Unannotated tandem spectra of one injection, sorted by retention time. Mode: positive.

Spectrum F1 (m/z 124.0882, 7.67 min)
MAJOR [33-100%]:
124.087
MINOR [0-8%]:
79.055, 83.064, 116.966

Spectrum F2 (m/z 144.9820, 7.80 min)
MAJOR [33-100%]:
121.966
MODERATE [8-33%]:
104.044, 131.964, 144.982
MINOR [0-8%]:
87.018, 117.962, 124.083

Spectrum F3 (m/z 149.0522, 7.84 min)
MAJOR [33-100%]:
105.034, 108.057, 123.090

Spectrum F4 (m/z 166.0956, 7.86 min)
MAJOR [33-100%]:
124.087, 166.099
MODERATE [8-33%]:
125.070, 148.089
MINOR [0-8%]:
83.071, 108.043, 121.072, 123.089, 123.994, 133.051

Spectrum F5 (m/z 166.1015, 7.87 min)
MAJOR [33-100%]:
124.087, 166.098
MINOR [0-8%]:
83.061, 84.046, 84.965, 107.060, 123.092, 125.048, 125.076, 149.076, 149.089, 151.012

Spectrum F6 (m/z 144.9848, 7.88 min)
MAJOR [33-100%]:
121.967, 144.983
MODERATE [8-33%]:
104.049
MINOR [0-8%]:
80.940, 122.967, 129.028, 131.965

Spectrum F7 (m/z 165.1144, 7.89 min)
MAJOR [33-100%]:
124.088, 148.086, 165.111
MODERATE [8-33%]:
83.061, 149.071
MINOR [0-8%]:
121.076, 125.053, 125.069

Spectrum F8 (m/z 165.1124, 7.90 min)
MAJOR [33-100%]:
124.088, 165.114
MODERATE [8-33%]:
125.071, 148.088
MINOR [0-8%]:
81.042, 93.071, 106.023, 107.059, 123.878, 123.956, 149.071

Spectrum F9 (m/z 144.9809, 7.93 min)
MAJOR [33-100%]:
121.966, 131.961, 144.984
MINOR [0-8%]:
103.048, 104.045, 123.968

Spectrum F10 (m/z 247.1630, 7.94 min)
MAJOR [33-100%]:
124.088
MODERATE [8-33%]:
107.063, 107.971, 148.090
MINOR [0-8%]:
125.073, 161.975, 165.111, 174.018, 201.113, 204.076, 205.114, 221.150

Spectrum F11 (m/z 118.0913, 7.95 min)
MAJOR [33-100%]:
118.088
MINOR [0-8%]:
94.945

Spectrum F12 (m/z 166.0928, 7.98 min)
MAJOR [33-100%]:
124.087
MODERATE [8-33%]:
84.046
MINOR [0-8%]:
110.081, 111.096, 123.929, 125.089, 137.104, 142.966, 148.088, 150.064

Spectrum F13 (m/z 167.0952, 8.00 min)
MAJOR [33-100%]:
124.089
MODERATE [8-33%]:
123.086, 125.088, 148.088
MINOR [0-8%]:
121.970, 123.058, 127.090

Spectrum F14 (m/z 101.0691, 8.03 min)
MAJOR [33-100%]:
83.086, 101.072

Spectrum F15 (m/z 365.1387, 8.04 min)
MAJOR [33-100%]:
365.138
MINOR [0-8%]:
87.975, 123.042, 148.114, 169.029, 178.094, 184.891, 186.869, 193.203, 236.068, 245.111, 247.088, 250.118, 265.070, 270.070, 280.145, 305.237, 313.317, 326.265, 362.257, 363.166, 363.237

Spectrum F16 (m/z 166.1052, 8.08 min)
MAJOR [33-100%]:
124.088
MINOR [0-8%]:
81.042, 83.063, 125.083, 149.061, 149.082

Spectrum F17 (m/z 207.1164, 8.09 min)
MAJOR [33-100%]:
150.067, 165.113
MODERATE [8-33%]:
83.061, 98.955, 124.085, 136.080, 148.079, 149.109, 162.972, 163.120, 164.107, 166.063, 166.102, 166.117, 167.083, 179.047, 180.129, 189.082, 191.107

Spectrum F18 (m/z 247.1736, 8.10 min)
MAJOR [33-100%]:
124.088
MODERATE [8-33%]:
148.089
MINOR [0-8%]:
80.948, 125.090, 163.101, 187.097, 189.047, 189.110, 190.098, 193.127, 204.099, 204.126, 207.146, 231.114

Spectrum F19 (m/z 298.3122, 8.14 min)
MAJOR [33-100%]:
298.314
MODERATE [8-33%]:
184.891
MINOR [0-8%]:
99.076, 105.068, 121.077, 131.073, 162.908, 163.105, 188.956, 213.118, 220.021, 226.108, 237.147, 240.090, 250.881, 251.999, 252.877, 254.143, 270.923, 296.308

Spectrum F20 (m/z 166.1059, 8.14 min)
MAJOR [33-100%]:
124.088
MODERATE [8-33%]:
125.074, 148.086, 149.092
MINOR [0-8%]:
85.043, 109.077, 120.079, 138.102, 151.016, 151.052

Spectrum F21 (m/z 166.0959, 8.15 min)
MAJOR [33-100%]:
124.087
MODERATE [8-33%]:
148.089
MINOR [0-8%]:
84.043, 107.064, 125.074, 125.090, 126.061, 150.072, 151.016

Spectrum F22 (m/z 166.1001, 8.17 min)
MAJOR [33-100%]:
124.088, 166.099
MODERATE [8-33%]:
125.083
MINOR [0-8%]:
84.045, 109.067, 110.059, 124.055, 125.034, 126.023, 126.081, 148.075, 148.092, 149.088, 151.014, 153.039

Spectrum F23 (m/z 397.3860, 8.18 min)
MAJOR [33-100%]:
165.163, 337.106, 395.232, 397.390
MODERATE [8-33%]:
81.072, 85.104, 105.070, 135.001, 135.120, 136.118, 151.010, 151.152, 184.870, 231.950, 237.761, 261.135, 307.182, 326.986, 338.105, 339.127, 360.348, 372.930

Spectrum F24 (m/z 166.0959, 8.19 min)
MAJOR [33-100%]:
124.088, 166.099
MINOR [0-8%]:
80.948, 84.046, 107.064, 107.970, 125.073, 125.090, 148.086

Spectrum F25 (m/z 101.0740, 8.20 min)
MAJOR [33-100%]:
101.072
MODERATE [8-33%]:
83.087

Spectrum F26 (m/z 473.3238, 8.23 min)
MAJOR [33-100%]:
249.072, 305.134, 361.197, 417.261, 473.321
MODERATE [8-33%]:
207.014, 250.071, 306.138, 337.101, 362.202, 363.188, 418.261, 471.259, 471.334
MINOR [0-8%]:
235.183, 280.303, 288.838, 289.035, 299.165, 417.212, 418.296, 419.272

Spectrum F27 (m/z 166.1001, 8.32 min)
MAJOR [33-100%]:
124.089, 166.098
MODERATE [8-33%]:
125.091, 148.087
MINOR [0-8%]:
84.045, 125.073, 149.088

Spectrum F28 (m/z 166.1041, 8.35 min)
MAJOR [33-100%]:
124.089
MODERATE [8-33%]:
125.082, 148.087
MINOR [0-8%]:
81.044, 82.033, 84.045, 107.063, 117.956, 124.049

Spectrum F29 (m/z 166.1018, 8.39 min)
MAJOR [33-100%]:
124.088, 166.099
MODERATE [8-33%]:
125.072
MINOR [0-8%]:
83.063, 84.047, 108.080, 125.090, 126.081, 127.045, 148.087

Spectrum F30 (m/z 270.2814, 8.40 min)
MAJOR [33-100%]:
270.284
MODERATE [8-33%]:
230.147, 231.132
MINOR [0-8%]:
82.028, 124.087, 129.062, 135.005, 139.077, 148.091, 172.095, 189.079, 215.131, 251.168

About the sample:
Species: Homo sapiens
Mass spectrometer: impact
Sample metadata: extract: ethanol-water (9:1); material: feces; clinical group: healthy; method: C18 reverse phase, ESI positive, Maxis Impact HD; time: day 6
Data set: Malawi Legume Study
Repository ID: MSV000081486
